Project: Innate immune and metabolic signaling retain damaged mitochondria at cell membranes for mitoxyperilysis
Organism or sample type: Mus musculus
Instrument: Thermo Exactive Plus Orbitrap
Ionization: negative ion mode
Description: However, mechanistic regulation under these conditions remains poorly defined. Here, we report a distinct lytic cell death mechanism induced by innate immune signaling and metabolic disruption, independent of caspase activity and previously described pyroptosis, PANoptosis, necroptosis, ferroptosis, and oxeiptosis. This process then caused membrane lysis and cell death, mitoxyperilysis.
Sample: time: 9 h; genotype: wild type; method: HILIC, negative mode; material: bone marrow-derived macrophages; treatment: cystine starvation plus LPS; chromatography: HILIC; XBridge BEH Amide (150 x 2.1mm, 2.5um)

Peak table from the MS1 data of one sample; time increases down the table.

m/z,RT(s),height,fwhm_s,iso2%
287.1468,1170,3.1e5,12,-
314.9782,1170,2.9e5,88,-
570.1859,1170,2.6e5,9,-
422.0181,1170,2.2e5,28,-
549.9425,1170,2.2e5,28,-
631.9482,1170,1.8e5,17,-
510.9820,1170,1.8e5,26,-
674.9913,1170,1.7e5,21,-
492.1545,1170,1.7e5,9,-
410.1516,1170,1.6e5,14,-
369.1502,1170,1.6e5,7,-
467.9403,1170,1.3e5,31,-
713.9514,1170,1.2e5,14,-
574.1589,1170,1.2e5,12,-
668.0284,1170,9.8e4,24,-
725.4869,1170,9.7e4,19,-
795.9557,1170,9.4e4,17,-
197.9702,1170,8.8e4,26,-
475.9898,1170,8.2e4,21,-
366.9645,1170,4.3e4,24,-
818.0206,1172,7.3e5,31,-
259.0219,1172,2.9e5,14,-
82.0030,1172,2.1e5,12,-
346.9766,1172,8.6e4,19,-
207.9991,1172,7.4e4,26,-
258.0120,1172,7.1e4,17,-
140.7966,1172,6.2e4,26,-
301.9552,1172,4.4e4,33,-
242.9647,1175,3.6e5,40,-
492.9895,1175,2.0e5,79,-
385.0156,1175,1.7e5,29,-
428.9795,1175,1.3e5,21,-
363.9554,1175,1.2e5,26,-
303.9344,1175,9.8e4,17,-
141.0505,1175,9.5e4,9,-
113.0243,1175,8.3e4,21,-
130.0872,1175,7.7e4,14,-
280.1033,1175,4.1e4,19,-
427.0183,1177,3.5e5,76,-
140.9729,1177,2.0e5,28,-
